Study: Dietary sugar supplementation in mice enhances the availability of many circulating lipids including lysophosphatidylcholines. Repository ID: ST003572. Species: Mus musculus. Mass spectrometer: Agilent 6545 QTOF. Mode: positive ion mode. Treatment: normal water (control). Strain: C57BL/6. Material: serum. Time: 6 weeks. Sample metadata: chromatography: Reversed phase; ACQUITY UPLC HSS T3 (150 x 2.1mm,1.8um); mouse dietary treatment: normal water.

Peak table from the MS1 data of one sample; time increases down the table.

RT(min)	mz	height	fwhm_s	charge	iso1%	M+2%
12.42	434.9	3.1e2	2	-	-	-
12.43	792.8	4.3e2	5	-	-	-
12.45	640.5	5.3e2	11	-	-	-
12.46	412.9	2.1e2	4	-	-	-
12.48	224.9	2.8e2	6	-	-	-
12.51	236.9	3.4e2	4	-	-	-
12.54	892.5	3.1e2	8	-	-	-
12.57	684.6	3.0e2	6	-	-	-
12.57	654.8	2.9e2	2	-	-	-
12.58	704.5	3.7e2	7	-	-	-
12.61	596.5	5.0e2	9	-	-	-
12.63	682.8	5.7e2	9	-	-	-
12.64	385.2	4.5e2	5	-	-	-
12.64	484.4	4.1e2	7	-	-	-
12.65	638.8	7.3e2	66	-	-	-
12.65	712.5	7.2e2	5	-	-	-
12.65	421.3	5.0e2	6	-	-	-
12.65	792.8	4.7e2	10	-	-	-
12.65	716.4	3.4e2	13	-	-	-
12.66	654.8	3.1e2	8	-	-	-
12.67	642.4	9.0e2	5	1	42	-
12.67	593.6	6.0e2	7	-	-	-
12.67	356.4	5.4e2	5	-	-	-
12.67	550.9	3.2e2	10	-	-	-
12.67	256.3	1.8e3	10	-	-	-
12.67	440.9	1.6e3	260	-	-	-
12.67	457.3	3.8e2	5	-	-	-
12.67	266.2	3.2e2	4	-	-	-
12.68	594.8	1.1e3	4	-	-	-
12.68	1094.8	8.3e2	7	1	37	-
12.68	1095.3	5.4e2	5	-	-	-
12.68	669.4	5.0e2	5	-	-	-
12.68	748.7	3.5e2	5	-	-	-
12.69	645.6	1.4e3	3	1	45	-
12.69	623.6	7.7e2	4	1	47	-
12.69	615.6	5.7e2	5	-	-	-
12.69	350.3	4.7e2	4	-	-	-
12.69	430.4	3.5e2	7	-	-	-
12.69	621.3	3.4e2	2	-	-	-
12.70	202.9	1.1e3	39	-	-	-
12.70	408.3	7.8e2	8	-	-	-
12.70	632.8	4.7e2	11	-	-	-
12.70	836.8	4.4e2	34	-	-	-
12.70	257.2	4.4e2	5	-	-	-
12.70	858.7	4.3e2	31	-	-	-
12.70	610.8	3.7e2	5	-	-	-
12.70	968.8	3.7e2	6	-	-	-
12.70	323.2	3.6e2	4	-	-	-
12.71	280.3	1.2e3	10	-	-	-
12.71	594.8	1.2e3	3	-	-	-
12.71	435.3	9.6e2	5	-	-	-
12.71	329.2	7.9e2	4	-	-	-
12.71	276.3	7.8e2	4	-	-	-
12.71	236.9	7.3e2	8	-	-	-
12.71	792.8	6.9e2	3	-	-	-
12.71	434.8	4.7e2	20	-	-	-
12.71	224.9	4.5e2	68	-	-	-
12.71	880.7	3.2e2	15	-	-	-
12.72	1095.1	6.9e2	7	-	-	-
12.72	302.2	6.1e2	6	-	-	-
12.72	412.9	4.6e2	10	-	-	-
12.72	456.8	4.4e2	16	-	-	-
12.72	748.8	3.1e2	3	-	-	-
12.73	214.9	4.5e2	7	-	-	-
12.74	671.6	7.9e2	3	1	43	-
12.74	792.8	5.5e2	6	-	-	-
12.74	383.4	4.0e2	3	-	-	-
12.75	419.3	4.6e2	4	-	-	-
12.76	649.7	1.4e3	4	1	54	-
12.76	376.3	1.6e3	11	1	25	-
12.78	383.4	7.9e2	8	-	-	-
12.78	593.6	6.9e2	5	-	-	-
12.78	265.3	4.7e2	15	-	-	-
12.78	617.6	4.6e2	8	-	-	-
12.80	163.1	5.2e2	3	-	-	-
12.81	716.4	3.3e2	8	-	-	-
12.81	514.3	4.4e2	7	-	-	-
12.81	572.4	3.9e2	16	-	-	-
12.81	223.2	3.3e2	3	-	-	-
12.82	536.4	1.7e3	6	1	43	-
12.82	227.2	6.5e2	6	-	-	-
12.82	177.2	5.8e2	7	-	-	-
12.83	315.2	5.9e2	6	-	-	-
12.83	181.2	5.5e2	7	-	-	-
12.83	153.1	5.4e2	7	-	-	-
12.83	191.2	4.3e2	4	-	-	-
12.83	552.5	3.6e2	4	-	-	-
12.83	672.4	2.7e2	8	-	-	-
12.84	296.3	1.7e3	7	-	-	-
12.84	195.2	4.6e2	4	-	-	-
12.84	422.3	3.9e2	4	-	-	-
12.85	167.1	5.5e2	6	-	-	-
12.86	209.2	4.3e2	6	-	-	-
12.86	251.2	3.2e2	5	-	-	-
12.86	163.1	6.1e2	5	-	-	-
12.87	792.8	4.2e2	21	-	-	-
12.87	660.5	3.0e2	8	-	-	-
12.88	594.8	7.5e2	38	-	-	-
12.88	892.5	3.2e2	18	-	-	-
12.90	419.3	4.4e2	4	-	-	-
12.91	528.4	4.8e2	45	-	-	-
12.92	848.5	4.0e2	5	-	-	-
12.92	451.4	3.8e2	3	-	-	-
12.93	880.7	2.7e2	8	-	-	-
12.94	716.4	3.5e2	15	-	-	-
12.96	411.4	4.5e2	4	-	-	-
12.96	290.3	6.7e2	6	-	-	-
12.97	286.9	3.7e2	20	-	-	-
13.00	704.5	2.7e2	2	-	-	-
13.00	236.9	2.7e2	2	-	-	-
13.01	892.5	3.0e2	5	-	-	-
13.01	572.4	3.8e2	22	-	-	-
13.02	434.8	3.9e2	2	-	-	-
13.06	528.4	3.8e2	3	-	-	-
13.08	729.2	3.4e2	2	-	-	-
13.09	702.2	7.0e2	5	1	62	-
13.09	704.2	3.3e2	4	-	-	-
13.09	236.9	2.9e2	5	-	-	-
13.10	616.5	4.0e2	17	-	-	-
13.10	836.8	3.1e2	14	-	-	-
13.10	456.8	3.6e2	6	-	-	-
13.12	892.5	3.1e2	12	-	-	-
13.13	283.3	9.9e2	5	-	-	-
13.15	528.4	3.4e2	4	-	-	-
13.18	341.4	5.1e2	7	-	-	-
13.18	520.4	3.6e2	4	-	-	-
13.19	376.3	9.6e2	9	-	-	-
13.19	699.7	3.2e2	3	-	-	-
13.19	442.3	2.7e2	3	-	-	-
13.20	226.2	8.1e2	7	-	-	-
13.20	484.4	2.8e2	6	-	-	-
13.20	198.2	9.1e2	7	-	-	-
13.20	620.6	8.5e2	7	-	-	-
13.20	240.2	7.7e2	6	-	-	-
13.21	382.4	8.0e2	5	-	-	-
13.21	212.2	7.8e2	7	-	-	-
13.21	254.2	7.8e2	7	-	-	-
13.21	170.2	7.4e2	8	-	-	-
13.21	303.3	6.9e2	6	-	-	-
13.21	296.3	6.4e2	6	-	-	-
13.23	184.2	8.1e2	7	-	-	-
13.23	268.3	8.1e2	6	-	-	-
13.24	156.1	6.3e2	7	-	-	-
13.25	619.6	1.6e3	8	-	-	-
13.25	716.4	3.9e2	23	-	-	-
13.25	621.6	2.8e2	4	-	-	-
13.26	792.7	3.1e2	2	-	-	-
13.27	752.6	3.4e2	8	-	-	-
13.29	663.4	3.6e2	5	-	-	-
13.30	726.5	8.1e2	6	1	58	-
13.30	647.4	4.3e2	3	-	-	-
13.30	683.5	3.9e2	3	-	-	-
13.30	934.6	2.8e2	2	-	-	-
13.30	625.4	1.1e3	5	1	41	-
13.30	669.4	7.7e2	7	1	41	-
13.30	420.3	3.3e2	5	-	-	-
13.31	462.8	1.1e3	192	-	-	-
13.31	892.5	3.1e2	10	-	-	-
13.33	286.9	5.2e2	56	-	-	-
13.33	456.8	3.2e2	25	-	-	-
13.34	412.9	2.8e2	4	-	-	-
13.35	283.3	9.9e2	10	-	-	-
13.35	434.8	2.7e2	4	-	-	-
13.35	858.7	2.6e2	3	-	-	-
13.37	792.8	3.9e2	10	-	-	-
13.39	672.4	2.6e2	5	-	-	-
13.41	484.4	4.4e2	10	-	-	-
13.41	836.8	3.1e2	5	-	-	-
13.44	752.6	4.4e2	15	-	-	-
13.44	434.8	2.7e2	3	-	-	-
13.44	506.4	1.6e3	24	1	41	-
13.44	660.8	4.9e2	22	-	-	-
13.44	704.5	3.7e2	3	-	-	-
13.46	528.4	4.3e2	36	-	-	-
13.47	520.4	5.9e2	26	-	-	-
13.52	572.4	3.8e2	16	-	-	-
13.53	442.3	4.9e2	23	-	-	-
13.56	892.5	3.0e2	13	-	-	-
13.57	419.3	1.3e3	25	1	39	-
13.57	352.9	4.4e2	21	-	-	-
13.57	848.5	3.4e2	36	-	-	-
13.59	283.3	8.8e2	69	-	-	-
13.60	441.3	1.7e3	25	-	-	-
13.60	804.5	4.3e2	74	-	-	-
13.61	440.4	2.7e2	4	-	-	-
13.62	457.3	3.9e2	8	-	-	-
13.64	751.6	4.8e2	7	-	-	-
13.64	704.5	3.1e2	7	-	-	-
13.69	716.4	3.9e2	7	-	-	-
13.69	374.9	3.4e2	12	-	-	-
13.69	1373.8	2.6e2	4	-	-	-
13.72	1372.8	4.4e2	5	-	-	-
13.72	1394.8	4.3e2	5	-	-	-
13.72	848.5	3.5e2	6	-	-	-
13.74	708.6	3.8e2	22	-	-	-
13.75	579.5	1.3e3	6	1	36	-
13.75	423.3	3.4e2	4	-	-	-
13.76	352.9	3.5e2	6	-	-	-
13.79	484.4	3.2e2	5	-	-	-
13.80	616.5	3.4e2	31	-	-	-
